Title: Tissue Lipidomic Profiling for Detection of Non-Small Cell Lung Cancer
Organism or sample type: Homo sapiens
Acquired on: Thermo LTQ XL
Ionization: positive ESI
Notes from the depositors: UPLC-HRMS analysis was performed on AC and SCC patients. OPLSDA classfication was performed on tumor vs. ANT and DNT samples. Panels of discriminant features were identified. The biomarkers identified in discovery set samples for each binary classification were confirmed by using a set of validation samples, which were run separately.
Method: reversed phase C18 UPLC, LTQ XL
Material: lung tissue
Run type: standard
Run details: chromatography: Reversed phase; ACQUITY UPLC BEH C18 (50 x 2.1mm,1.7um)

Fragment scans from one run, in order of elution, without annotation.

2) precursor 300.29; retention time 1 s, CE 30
mz = [72.972,82.949,87.038,99.875,123.129,140.884,199.228,211.755,215.869,240.734,241.796,276.858,283.737]
relInt = [0.35,0.29,0.38,0.35,0.31,0.36,0.81,0.30,0.34,0.39,0.39,0.47,1.00]

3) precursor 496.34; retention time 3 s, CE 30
mz = [126.001,127.832,153.112,186.962,199.223,283.738,339.136,341.401,371.776,483.508]
relInt = [0.28,0.30,0.28,0.36,0.67,1.00,0.27,0.35,0.28,0.29]

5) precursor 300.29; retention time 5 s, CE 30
mz = [79.067,88.051,104.055,116.837,143.126,164.040,199.222,228.954,232.118,264.863,283.737]
relInt = [0.41,0.39,0.44,0.37,0.36,0.36,1.00,0.38,0.44,0.36,0.78]

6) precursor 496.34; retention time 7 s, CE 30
mz = [140.008,199.225,227.026,234.794,256.237,272.075,283.737,295.238,485.498]
relInt = [0.36,1.00,0.37,0.45,0.44,0.59,0.87,0.40,0.42]

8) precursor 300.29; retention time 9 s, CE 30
mz = [78.100,89.979,101.854,129.834,143.043,154.100,157.004,199.226,243.757,254.008,260.974,283.737]
relInt = [0.32,0.28,0.29,0.29,0.30,0.32,0.31,0.73,0.32,0.34,0.28,1.00]

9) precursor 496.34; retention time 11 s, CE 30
mz = [135.006,135.874,149.876,162.155,186.233,199.229,210.089,224.856,261.227,271.179,279.346,283.737,429.857,457.280,479.944]
relInt = [0.58,0.54,0.47,0.52,0.53,1.00,0.67,0.67,0.53,0.58,0.54,0.94,0.66,0.63,0.54]

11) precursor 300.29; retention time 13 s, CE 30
mz = [84.953,101.108,101.969,117.840,117.944,118.915,127.843,196.907,199.227,200.246,283.079,283.737]
relInt = [0.55,0.50,0.55,0.59,0.57,0.52,0.49,0.48,1.00,0.53,0.50,0.80]

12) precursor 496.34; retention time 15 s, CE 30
mz = [131.954,139.839,149.971,199.227,216.968,228.254,233.858,253.011,272.895,283.737,333.677,337.757,343.972,345.799,389.208,429.873,455.237,483.194]
relInt = [0.39,0.36,0.31,0.64,0.30,0.31,0.31,0.30,0.30,1.00,0.31,0.38,0.34,0.31,0.32,0.44,0.30,0.33]

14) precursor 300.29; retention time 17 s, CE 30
mz = [95.041,98.862,111.048,199.232,201.011,208.018,218.851,240.794,244.956,258.000,259.892,262.007,274.813,283.736]
relInt = [0.29,0.27,0.36,0.48,0.31,0.31,0.26,0.28,0.29,0.32,0.24,0.26,0.29,1.00]

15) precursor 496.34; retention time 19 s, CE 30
mz = [134.883,141.823,155.990,199.224,216.006,229.735,254.907,280.108,283.738,286.219,296.068,307.305,342.088,360.656,371.847,412.025]
relInt = [0.35,0.36,0.37,0.78,0.33,0.36,0.32,0.34,1.00,0.36,0.30,0.32,0.36,0.38,0.37,0.30]

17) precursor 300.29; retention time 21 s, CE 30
mz = [72.102,86.997,96.921,102.122,142.100,145.856,160.091,177.888,189.836,199.223,226.191,234.972,264.162,273.824,273.832,283.738,292.254,297.338]
relInt = [0.34,0.32,0.35,0.52,0.36,0.36,0.42,0.37,0.36,0.86,0.38,0.35,0.34,0.33,0.33,1.00,0.39,0.38]

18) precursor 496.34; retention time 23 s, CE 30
mz = [125.894,140.125,158.858,165.984,185.850,199.226,283.738,292.758,294.109,325.775,429.868]
relInt = [0.31,0.41,0.37,0.34,0.35,0.99,1.00,0.39,0.38,0.39,0.37]

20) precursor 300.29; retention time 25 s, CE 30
mz = [80.917,99.043,106.875,199.232,208.077,241.796,278.938,283.737,289.763,294.343]
relInt = [0.33,0.37,0.35,0.69,0.32,0.38,0.38,1.00,0.29,0.34]

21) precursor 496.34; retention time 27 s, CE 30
mz = [129.100,193.247,199.227,236.095,283.736,320.719,406.990,443.859,471.845,490.496]
relInt = [0.52,0.41,1.00,0.47,0.80,0.58,0.41,0.45,0.52,0.62]

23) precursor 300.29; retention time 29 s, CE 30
mz = [70.935,79.875,126.116,140.848,171.109,173.093,198.189,199.225,200.946,221.920,226.771,239.769,254.246,258.001,283.737,287.986]
relInt = [0.40,0.29,0.31,0.37,0.29,0.33,0.39,0.65,0.34,0.27,0.34,0.34,0.34,0.61,1.00,0.33]

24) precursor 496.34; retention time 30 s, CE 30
mz = [168.122,174.854,176.107,185.984,199.226,200.796,216.927,247.311,265.226,283.737,289.118,301.201,385.215,429.844,432.333,439.278]
relInt = [0.34,0.33,0.30,0.33,0.70,0.34,0.37,0.37,0.38,1.00,0.35,0.33,0.30,0.45,0.32,0.35]

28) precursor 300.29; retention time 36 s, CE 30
mz = [79.013,89.867,103.060,129.978,132.101,181.879,185.190,199.226,225.960,236.131,241.785,272.118,283.175,283.191,283.736]
relInt = [0.20,0.20,0.17,0.19,0.29,0.25,0.17,0.37,0.20,0.19,0.19,1.00,0.49,0.31,0.31]

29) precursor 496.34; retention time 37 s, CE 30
mz = [140.159,199.224,213.796,236.039,256.124,268.279,271.318,283.737,284.026,292.001,324.817,344.315,345.319,346.321,389.345,390.348,438.198,459.460]
relInt = [0.24,0.59,0.24,0.25,0.25,0.23,0.25,0.74,0.25,0.24,0.24,0.38,0.57,0.93,0.33,1.00,0.46,0.23]

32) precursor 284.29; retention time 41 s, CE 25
mz = [74.977,76.059,83.986,132.831,133.960,172.169,199.225,253.126,265.781,266.096,270.867,278.862]
relInt = [0.36,0.41,0.36,0.43,0.39,0.57,1.00,0.41,0.44,0.92,0.41,0.45]

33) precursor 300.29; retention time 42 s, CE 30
mz = [70.935,74.884,77.892,94.101,114.091,129.071,132.101,146.117,199.225,212.237,213.130,217.157,233.070,238.253,256.263,282.260,283.738,300.290]
relInt = [0.02,0.02,0.01,0.01,0.08,0.01,0.29,0.08,0.02,0.02,0.01,0.01,0.01,0.02,0.05,1.00,0.03,0.01]

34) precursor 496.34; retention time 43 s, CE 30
mz = [171.843,182.799,199.227,283.737,292.160,301.054,306.323,334.706,344.314,345.318,346.321,374.385,390.346,418.444,429.831,467.964,473.017,478.166]
relInt = [0.35,0.37,0.83,0.68,0.32,0.32,0.33,0.30,0.56,0.40,1.00,0.34,0.84,0.34,0.53,0.32,0.37,0.50]

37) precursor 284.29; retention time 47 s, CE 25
mz = [79.079,86.934,102.917,126.976,172.169,199.228,202.258,228.084,234.038,239.149,275.755]
relInt = [0.57,0.53,0.48,0.55,0.99,1.00,0.46,0.53,0.70,0.47,0.62]

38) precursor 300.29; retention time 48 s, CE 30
mz = [88.872,95.090,132.101,194.156,199.223,207.145,222.187,225.248,227.189,251.214,255.043,256.264,282.260,283.736]
relInt = [0.04,0.04,0.11,0.04,0.08,0.04,0.03,0.04,0.04,0.05,0.03,0.07,1.00,0.08]

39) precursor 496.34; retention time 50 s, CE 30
mz = [161.943,199.226,263.101,266.022,269.891,283.712,283.738,332.993,344.889,365.754,389.183,398.337,454.004,484.506,493.546]
relInt = [0.44,0.96,0.42,0.38,0.41,0.39,1.00,0.43,0.50,0.41,0.36,0.40,0.38,0.41,0.36]

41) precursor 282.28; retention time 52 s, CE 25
mz = [93.069,95.085,107.085,109.101,121.101,135.116,149.132,247.242,252.269,264.269,265.253,282.279]
relInt = [0.01,0.01,0.01,0.01,0.01,0.02,0.01,0.02,0.14,0.20,0.04,1.00]

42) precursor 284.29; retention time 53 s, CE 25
mz = [74.032,79.873,89.119,137.889,166.875,171.808,199.230,205.880,233.806,252.268,254.275,266.275,267.260,284.286]
relInt = [0.06,0.05,0.05,0.05,0.05,0.05,0.10,0.05,0.06,0.09,0.26,0.55,0.11,1.00]

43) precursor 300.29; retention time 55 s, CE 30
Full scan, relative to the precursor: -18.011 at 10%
mz = [72.000,73.937,83.924,96.974,143.071,183.814,199.222,203.870,204.764,237.119,240.268,258.988,282.260,282.279,282.317,283.737,288.925]
relInt = [0.06,0.07,0.06,0.07,0.07,0.06,0.15,0.06,0.06,0.07,0.08,0.06,0.33,1.00,0.08,0.13,0.08]

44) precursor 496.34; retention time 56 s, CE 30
mz = [134.077,184.073,197.766,199.226,251.016,274.102,277.701,283.738,313.872,319.029,325.027,385.314,429.818,437.093,469.917,478.327]
relInt = [0.47,0.85,0.43,0.86,0.44,0.55,0.47,0.97,0.45,0.48,0.37,0.46,0.62,0.45,0.45,1.00]

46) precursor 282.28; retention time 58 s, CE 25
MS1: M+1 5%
mz = [95.085,121.101,135.116,252.269,264.269,265.253,282.279]
relInt = [0.01,0.01,0.01,0.07,0.10,0.01,1.00]

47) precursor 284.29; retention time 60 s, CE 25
mz = [79.082,86.867,152.160,164.871,166.902,172.169,189.883,199.225,200.122,205.134,209.203,242.834,254.276,255.978,266.276,267.259,279.221,284.287]
relInt = [0.07,0.08,0.07,0.08,0.08,0.12,0.07,0.20,0.07,0.07,0.07,0.07,0.36,0.07,0.58,0.09,0.07,1.00]

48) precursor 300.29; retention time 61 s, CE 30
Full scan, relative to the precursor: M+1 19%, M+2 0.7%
mz = [81.012,99.861,126.006,186.997,199.227,275.960,279.128,282.261,282.279,283.738]
relInt = [0.14,0.15,0.14,0.15,0.33,0.16,0.20,0.18,1.00,0.51]

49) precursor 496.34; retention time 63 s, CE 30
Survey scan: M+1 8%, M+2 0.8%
mz = [137.890,151.807,168.889,168.936,199.231,238.146,240.099,257.804,279.121,282.126,283.737,307.797,336.373,370.371,385.398,389.286,429.817,478.330]
relInt = [0.37,0.29,0.32,0.37,0.76,0.39,0.34,0.35,0.38,0.36,1.00,0.37,0.33,0.31,0.34,0.37,0.55,0.85]

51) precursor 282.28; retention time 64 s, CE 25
mz = [93.069,95.085,97.101,107.085,109.100,110.002,121.101,123.116,135.116,149.132,163.149,184.206,199.227,247.242,252.268,264.269,265.253,282.279]
relInt = [0.02,0.03,0.01,0.01,0.02,0.01,0.04,0.01,0.04,0.02,0.01,0.01,0.02,0.09,0.35,0.51,0.16,1.00]

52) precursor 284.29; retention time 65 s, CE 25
mz = [75.975,76.095,93.084,106.878,116.969,140.148,172.169,193.770,199.230,223.091,239.146,252.290,264.241,266.276,278.014]
relInt = [0.41,0.41,0.40,0.54,0.44,0.41,1.00,0.41,0.91,0.51,0.37,0.42,0.46,0.66,0.42]

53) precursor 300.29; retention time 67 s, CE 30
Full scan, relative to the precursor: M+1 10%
mz = [75.037,85.979,113.959,161.123,171.223,177.125,186.784,199.231,211.246,222.277,223.175,241.773,282.259,282.278,283.736,286.031,293.970,296.049]
relInt = [0.22,0.23,0.22,0.28,0.23,0.26,0.21,0.41,0.24,0.24,0.26,0.28,1.00,0.41,0.49,0.22,0.23,0.22]

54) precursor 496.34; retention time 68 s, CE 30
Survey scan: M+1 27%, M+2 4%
mz = [133.848,199.225,283.737,290.870,348.723,373.846,380.187,442.655,453.707,467.317]
relInt = [0.43,1.00,0.81,0.40,0.43,0.44,0.40,0.51,0.43,0.50]

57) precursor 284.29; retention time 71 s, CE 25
mz = [102.904,155.014,164.795,172.169,173.900,190.132,199.223,199.232,202.005,257.749,279.971,281.927]
relInt = [0.46,0.51,0.41,0.86,0.43,0.41,0.49,1.00,0.41,0.41,0.44,0.44]

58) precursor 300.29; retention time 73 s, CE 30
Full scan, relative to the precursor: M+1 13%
mz = [90.029,168.166,194.901,199.229,214.158,247.014,249.262,261.742,282.259,283.737]
relInt = [0.31,0.33,0.31,0.60,0.34,0.37,0.34,0.30,0.40,1.00]

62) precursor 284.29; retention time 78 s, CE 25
mz = [67.888,70.887,70.920,96.003,135.856,160.014,166.960,166.998,172.170,199.207,199.233,203.765,231.920,232.893,264.884,270.848]
relInt = [0.54,0.46,0.46,0.46,0.50,0.55,0.44,0.48,0.82,0.48,1.00,0.55,0.58,0.47,0.43,0.47]

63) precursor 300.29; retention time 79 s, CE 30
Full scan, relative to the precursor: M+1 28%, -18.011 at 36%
mz = [72.966,83.060,92.887,95.060,97.049,112.150,139.829,146.194,164.039,167.083,174.822,197.231,199.230,236.863,244.200,262.265,262.287,283.737]
relInt = [0.46,0.49,0.51,0.53,0.47,0.48,0.49,0.51,0.45,0.61,0.47,0.48,1.00,0.46,0.47,0.46,0.47,0.78]

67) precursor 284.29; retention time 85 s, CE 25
mz = [73.952,77.086,89.982,143.070,156.841,199.227,199.232,222.785,249.248,263.149,267.259]
relInt = [0.31,0.33,0.35,0.32,0.38,0.45,0.37,0.33,0.83,0.34,1.00]

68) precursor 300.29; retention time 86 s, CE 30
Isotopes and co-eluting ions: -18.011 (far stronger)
mz = [71.062,78.949,101.978,122.075,123.956,124.851,133.071,143.916,150.885,152.158,159.847,174.857,199.190,199.224,235.241,252.273,283.738]
relInt = [0.35,0.39,0.36,0.38,0.40,0.38,0.37,0.41,0.46,0.45,0.43,0.51,0.41,0.81,0.47,0.42,1.00]

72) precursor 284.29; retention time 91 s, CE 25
mz = [65.020,83.010,86.944,102.022,111.017,172.168,199.230,205.211,206.108,235.867,261.033,277.959,278.134,284.294]
relInt = [0.13,0.15,0.14,0.15,0.14,0.33,0.30,0.16,0.15,0.14,0.14,0.15,0.16,1.00]

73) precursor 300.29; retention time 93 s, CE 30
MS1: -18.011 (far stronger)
mz = [100.027,107.933,114.970,123.037,132.056,133.177,144.168,163.180,197.214,199.226,206.134,232.772,237.860,245.810,278.916,280.021,283.737,291.690]
relInt = [0.36,0.45,0.38,0.36,0.37,0.37,0.34,0.47,0.37,0.77,0.39,0.40,0.39,0.42,0.46,0.40,1.00,0.33]

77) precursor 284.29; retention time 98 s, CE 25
mz = [67.884,78.098,78.904,104.961,117.116,117.845,117.866,172.169,190.229,199.227,207.015,231.793,233.781,238.274]
relInt = [0.41,0.45,0.43,0.43,0.41,0.41,0.45,0.65,0.39,1.00,0.42,0.42,0.40,0.40]

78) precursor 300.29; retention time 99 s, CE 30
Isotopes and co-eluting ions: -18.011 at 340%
mz = [94.919,124.932,178.022,191.004,194.170,199.227,282.261,283.737,297.067]
relInt = [0.42,0.38,0.41,0.49,0.42,0.91,0.51,1.00,0.41]

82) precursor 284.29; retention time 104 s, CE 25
mz = [172.169,188.173,193.851,199.230,238.122,278.210]
relInt = [1.00,0.42,0.36,0.95,0.48,0.39]

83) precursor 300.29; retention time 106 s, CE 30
mz = [75.091,80.985,104.964,115.152,188.071,199.229,211.266,221.743,225.235,226.252,274.851,283.737]
relInt = [0.31,0.33,0.34,0.33,0.32,0.86,0.40,0.34,0.35,0.31,0.34,1.00]

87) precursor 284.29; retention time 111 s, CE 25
mz = [70.933,82.081,108.008,129.926,153.192,172.169,178.825,185.826,189.039,190.140,199.224,200.818,208.085,267.904,284.294]
relInt = [0.10,0.11,0.12,0.11,0.12,0.25,0.11,0.12,0.11,0.11,0.21,0.12,0.11,0.14,1.00]

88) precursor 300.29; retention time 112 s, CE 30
mz = [74.078,103.059,111.906,139.023,146.915,161.967,174.221,175.125,182.808,199.232,212.810,283.736]
relInt = [0.37,0.42,0.37,0.35,0.34,0.35,0.34,0.35,0.33,1.00,0.34,0.55]

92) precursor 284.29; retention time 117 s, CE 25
mz = [92.009,102.016,113.147,145.999,163.928,172.170,199.227,230.071]
relInt = [0.41,0.31,0.36,0.32,0.35,1.00,0.78,0.40]

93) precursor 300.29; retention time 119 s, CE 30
mz = [73.101,76.918,118.074,126.996,140.122,177.159,183.901,199.099,199.231,229.890,249.150,258.043,280.232,283.737]
relInt = [0.55,0.64,0.59,0.53,0.58,0.56,0.55,0.55,1.00,0.60,0.54,0.55,0.59,0.82]

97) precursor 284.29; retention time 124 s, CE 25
mz = [88.075,102.091,116.106,130.122,144.138,158.153,172.169,186.185,200.200,214.217,228.232]
relInt = [0.59,1.00,0.49,0.23,0.19,0.20,0.37,0.27,0.21,0.25,0.26]

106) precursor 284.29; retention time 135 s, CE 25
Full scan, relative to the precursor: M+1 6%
mz = [68.903,71.087,73.973,88.075,115.898,116.106,130.958,138.843,154.158,172.169,199.230,216.756,235.798,236.100,249.024,272.901,276.793,280.030]
relInt = [0.37,0.44,0.37,0.51,0.43,0.64,0.41,0.35,0.36,0.92,1.00,0.38,0.37,0.41,0.38,0.44,0.41,0.44]

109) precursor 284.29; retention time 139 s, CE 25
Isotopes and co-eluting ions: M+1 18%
mz = [77.879,83.034,88.097,94.058,147.074,149.970,172.170,184.980,195.860,199.226,199.238,212.759,256.860,270.120]
relInt = [0.51,0.52,0.66,0.53,0.53,0.52,0.90,0.51,0.57,1.00,0.66,0.54,0.57,0.67]

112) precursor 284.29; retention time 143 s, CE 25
mz = [69.951,110.899,119.125,119.968,120.011,164.187,172.169,199.226,219.049,269.241,276.001,277.048,279.165]
relInt = [0.35,0.35,0.36,0.34,0.38,0.33,1.00,0.68,0.33,0.35,0.36,0.42,0.42]

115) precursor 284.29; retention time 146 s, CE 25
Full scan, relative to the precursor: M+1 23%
mz = [72.880,96.896,118.154,135.047,142.139,143.913,156.910,164.823,172.170,198.071,199.230,206.881,226.884,266.810,270.881,272.745]
relInt = [0.47,0.49,0.41,0.45,0.55,0.47,0.42,0.42,1.00,0.44,0.69,0.43,0.44,0.44,0.45,0.44]

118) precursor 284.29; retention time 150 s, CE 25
mz = [77.948,80.978,94.979,103.953,104.952,104.994,172.169,199.232,204.803,226.212,241.801,244.257,256.322,284.294]
relInt = [0.09,0.07,0.08,0.09,0.08,0.08,0.27,0.14,0.08,0.07,0.10,0.09,0.08,1.00]

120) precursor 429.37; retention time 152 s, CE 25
mz = [107.989,112.070,122.912,199.234,202.073,231.150,263.760,265.031,278.100,283.737,342.835,361.833,373.905,383.269]
relInt = [0.48,0.50,0.58,1.00,0.48,0.72,0.58,0.50,0.48,0.93,0.52,0.50,0.57,0.65]

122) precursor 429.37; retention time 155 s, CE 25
mz = [105.093,148.860,183.032,192.100,199.231,212.765,262.884,283.737,286.355,297.298,336.365,381.675]
relInt = [0.45,0.39,0.44,0.50,0.86,0.46,0.42,1.00,0.42,0.45,0.51,0.48]

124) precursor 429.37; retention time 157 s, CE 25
mz = [115.990,119.842,133.900,135.113,171.183,191.230,195.948,199.231,213.989,247.967,274.287,279.882,283.737,302.028,328.822,392.771,402.279,407.673]
relInt = [0.32,0.37,0.30,0.38,0.34,0.38,0.31,1.00,0.46,0.31,0.30,0.32,0.50,0.41,0.29,0.38,0.37,0.38]

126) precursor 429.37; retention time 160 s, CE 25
mz = [161.029,188.135,199.232,204.912,216.124,261.916,283.737,351.653]
relInt = [0.34,0.30,0.79,0.30,0.34,0.28,1.00,0.28]

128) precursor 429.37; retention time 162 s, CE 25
mz = [111.016,115.959,117.116,119.872,155.971,196.052,198.762,199.211,199.230,218.160,243.292,278.788,280.257,280.738,283.737,366.279,382.438,407.716]
relInt = [0.41,0.44,0.49,0.40,0.43,0.38,0.52,0.45,0.89,0.40,0.39,0.46,0.51,0.38,1.00,0.46,0.38,0.43]

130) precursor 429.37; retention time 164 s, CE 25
mz = [122.032,138.130,144.089,179.154,180.964,193.968,199.228,205.871,241.801,283.736,301.213,328.891,354.844,427.815]
relInt = [0.32,0.31,0.37,0.33,0.36,0.38,0.71,0.29,0.39,1.00,0.31,0.38,0.29,0.41]

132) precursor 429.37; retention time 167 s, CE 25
mz = [106.957,118.134,128.110,135.061,139.871,143.152,174.029,175.901,191.246,199.229,202.975,219.862,227.823,236.770,264.030,283.738,300.286,320.983]
relInt = [0.38,0.43,0.34,0.35,0.39,0.37,0.37,0.39,0.36,1.00,0.49,0.40,0.41,0.35,0.37,0.50,0.36,0.40]

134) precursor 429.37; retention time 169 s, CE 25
mz = [105.895,148.010,171.134,199.229,221.140,227.905,228.288,261.189,283.737,286.734,296.956,315.809,320.013,375.093,382.939,383.848,416.031]
relInt = [0.60,0.47,0.48,1.00,0.48,0.54,0.55,0.43,0.61,0.47,0.50,0.48,0.55,0.51,0.52,0.46,0.56]

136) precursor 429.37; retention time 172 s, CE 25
mz = [110.083,122.069,199.233,214.174,215.763,234.956,258.853,280.923,283.737,348.429]
relInt = [0.39,0.43,0.69,0.40,0.42,0.38,0.36,0.45,1.00,0.34]

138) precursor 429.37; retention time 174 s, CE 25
mz = [110.912,118.923,157.116,168.979,169.041,183.784,197.234,199.229,214.036,237.213,263.113,283.737,312.897,314.885,403.788,407.700,417.976,419.503]
relInt = [0.45,0.41,0.57,0.40,0.45,0.43,0.51,1.00,0.40,0.46,0.50,0.88,0.46,0.39,0.41,0.47,0.38,0.37]

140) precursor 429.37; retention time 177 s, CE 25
mz = [113.121,133.984,167.133,199.230,216.133,236.254,278.268,283.738,318.654,331.062,332.247,414.198,422.187]
relInt = [0.39,0.41,0.39,1.00,0.34,0.36,0.38,0.72,0.34,0.41,0.39,0.41,0.41]

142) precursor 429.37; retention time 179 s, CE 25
mz = [109.939,128.162,131.848,144.872,163.112,170.882,171.869,193.954,199.231,239.762,247.277,263.944,264.216,283.737,346.413,371.911,423.065]
relInt = [0.30,0.28,0.29,0.30,0.28,0.36,0.36,0.28,0.71,0.36,0.34,0.29,0.30,1.00,0.33,0.26,0.25]

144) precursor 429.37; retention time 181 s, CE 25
mz = [114.028,123.064,139.976,141.861,190.140,199.230,266.254,283.737,302.887,311.756]
relInt = [0.31,0.36,0.37,0.30,0.33,0.78,0.36,1.00,0.30,0.38]

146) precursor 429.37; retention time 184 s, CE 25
mz = [118.936,128.053,146.055,164.941,166.202,184.035,199.234,209.753,281.136,283.738,284.026,291.134,336.415,339.116,386.096]
relInt = [0.35,0.44,0.32,0.36,0.35,0.32,0.70,0.40,0.33,1.00,0.30,0.37,0.33,0.32,0.32]

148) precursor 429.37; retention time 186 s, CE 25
mz = [107.945,107.982,111.940,120.928,123.829,126.896,130.072,153.859,183.149,199.232,242.989,243.000,247.752,248.024,260.758,280.900,283.738,300.724]
relInt = [0.32,0.23,0.33,0.31,0.24,0.26,0.23,0.26,0.27,0.77,0.25,0.26,0.25,0.33,0.29,0.27,1.00,0.26]

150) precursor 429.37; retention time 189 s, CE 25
mz = [143.015,162.153,187.940,199.230,205.912,241.979,247.827,272.276,276.810,283.737,338.326,361.853,387.424]
relInt = [0.43,0.39,0.36,1.00,0.38,0.43,0.36,0.37,0.36,0.54,0.43,0.35,0.36]
